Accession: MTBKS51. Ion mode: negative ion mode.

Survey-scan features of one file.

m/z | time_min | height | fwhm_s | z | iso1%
102.949 | 5.13 | 2.7e1 | 7 | - | -
532.091 | 5.13 | 2.3e1 | 7 | - | -
617.255 | 5.13 | 2.0e1 | 4 | - | -
100.933 | 5.13 | 1.0e1 | 8 | - | -
447.161 | 5.13 | 9.1e0 | 2 | - | -
178.977 | 5.13 | 6.1e0 | 2 | - | -
633.251 | 5.14 | 9.1e0 | 4 | - | -
409.181 | 5.15 | 4.4e1 | 4 | - | -
415.194 | 5.15 | 2.4e1 | 4 | - | -
134.986 | 5.16 | 1.5e1 | 7 | - | -
535.314 | 5.17 | 4.6e1 | 9 | - | -
812.277 | 5.17 | 9.1e0 | 3 | - | -
446.116 | 5.18 | 6.1e0 | 3 | - | -
118.997 | 5.18 | 1.2e1 | 2 | - | -
533.167 | 5.19 | 5.0e1 | 4 | - | -
353.102 | 5.20 | 4.0e1 | 3 | - | -
730.052 | 5.20 | 3.1e1 | 4 | - | -
440.163 | 5.20 | 1.0e1 | 3 | - | -
249.137 | 5.20 | 8.5e0 | 4 | - | -
492.071 | 5.21 | 1.2e1 | 4 | - | -
190.926 | 5.21 | 1.0e1 | 5 | - | -
112.983 | 5.21 | 1.0e1 | 4 | - | -
580.108 | 5.21 | 7.1e0 | 4 | - | -
183.016 | 5.23 | 1.4e1 | 7 | - | -
711.123 | 5.23 | 1.0e1 | 4 | - | -
145.937 | 5.23 | 9.1e0 | 7 | - | -
824.309 | 5.23 | 7.1e0 | 3 | - | -
427.099 | 5.24 | 2.7e1 | 6 | - | -
731.037 | 5.24 | 2.1e1 | 2 | - | -
121.032 | 5.26 | 4.1e1 | 3 | - | -
567.182 | 5.27 | 1.1e1 | 5 | - | -
218.870 | 5.27 | 8.0e0 | 5 | - | -
564.015 | 5.29 | 3.4e1 | 5 | - | -
115.918 | 5.29 | 2.0e1 | 6 | - | -
533.022 | 5.29 | 5.5e1 | 3 | - | -
464.642 | 5.29 | 3.5e1 | 4 | - | -
970.251 | 5.29 | 2.7e1 | 3 | - | -
577.002 | 5.30 | 5.3e1 | 3 | - | -
482.077 | 5.30 | 3.2e1 | 4 | - | -
628.974 | 5.30 | 1.3e1 | 4 | - | -
